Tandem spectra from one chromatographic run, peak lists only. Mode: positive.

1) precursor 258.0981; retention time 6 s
dominant, 50-100%:
241.182
major, 15-50%:
106.100,172.965,198.169,199.052,216.103,216.924,223.129
minor, 4-15%:
70.093,141.940,147.055,174.010,181.164,182.873,185.969,199.974,202.101,220.031

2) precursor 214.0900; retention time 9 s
dominant, 50-100%:
197.117
major, 15-50%:
95.099,154.946,157.139,158.004,172.208
minor, 4-15%:
123.165,131.992,154.166,171.110,178.057,179.119,185.933
trace, 0-4%:
98.999

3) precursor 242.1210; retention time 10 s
dominant, 50-100%:
182.058,224.149
major, 15-50%:
80.947,88.107,156.966,158.064,165.160,183.066,198.108,225.160
minor, 4-15%:
142.029,144.887,168.159,169.148,200.215,201.033,206.060,215.021

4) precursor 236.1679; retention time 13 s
dominant, 50-100%:
104.048
minor, 4-15%:
159.162,171.072,218.174
trace, 0-4%:
178.160,201.151,219.058

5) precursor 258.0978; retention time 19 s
dominant, 50-100%:
172.969,198.040,199.855,217.064,240.269,241.119
major, 15-50%:
125.160,167.918,199.071,215.931,222.216,223.057,243.195
minor, 4-15%:
183.028,190.099,213.905,231.098,252.875

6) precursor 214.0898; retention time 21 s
dominant, 50-100%:
173.127,197.081
major, 15-50%:
88.110,100.107,131.024,155.058,156.160,158.039,161.122,167.982,169.993,177.170,179.124
minor, 4-15%:
81.062,157.063,178.089

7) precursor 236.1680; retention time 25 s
dominant, 50-100%:
104.036
major, 15-50%:
218.087
minor, 4-15%:
159.118,171.141
trace, 0-4%:
56.037,179.192

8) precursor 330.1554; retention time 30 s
dominant, 50-100%:
186.109
major, 15-50%:
145.184,207.143,210.968,245.051,253.088,258.096,270.150,271.044,272.155,272.961,312.156,313.239
minor, 4-15%:
248.012,256.753,286.109,294.043,295.155

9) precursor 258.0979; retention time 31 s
dominant, 50-100%:
240.051,241.231
major, 15-50%:
114.088,183.160,188.189,198.031,198.940,200.038,215.993,216.964
minor, 4-15%:
157.180,169.973,173.033,176.208,196.770,215.018,219.988,238.962

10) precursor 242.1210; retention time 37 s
dominant, 50-100%:
182.149,224.213,225.212
major, 15-50%:
81.018,105.945,123.155,124.106,142.007,154.069,156.146,197.769,201.077,206.212,215.130
minor, 4-15%:
82.108,136.978,171.215,198.852

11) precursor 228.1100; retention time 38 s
dominant, 50-100%:
193.134,211.227
major, 15-50%:
164.808,175.064,187.109,200.022,210.169
minor, 4-15%:
100.120,101.003,121.073,141.172,143.025,168.122,182.204,185.017,188.192,205.122,212.982

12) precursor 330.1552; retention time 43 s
dominant, 50-100%:
330.151
minor, 4-15%:
186.097,207.162,244.912,270.047,312.138,312.905
trace, 0-4%:
108.059,145.070,210.980,248.057,255.073,258.170,267.995,270.841,271.922,286.182,293.975

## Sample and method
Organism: Homo sapiens
Instrument: LTQ Velos ETD
Sample: method: LC-MS/MS lipidomics, positive mode; material: cerebrospinal fluid; clinical group: reference population, no known metabolic disease
Project: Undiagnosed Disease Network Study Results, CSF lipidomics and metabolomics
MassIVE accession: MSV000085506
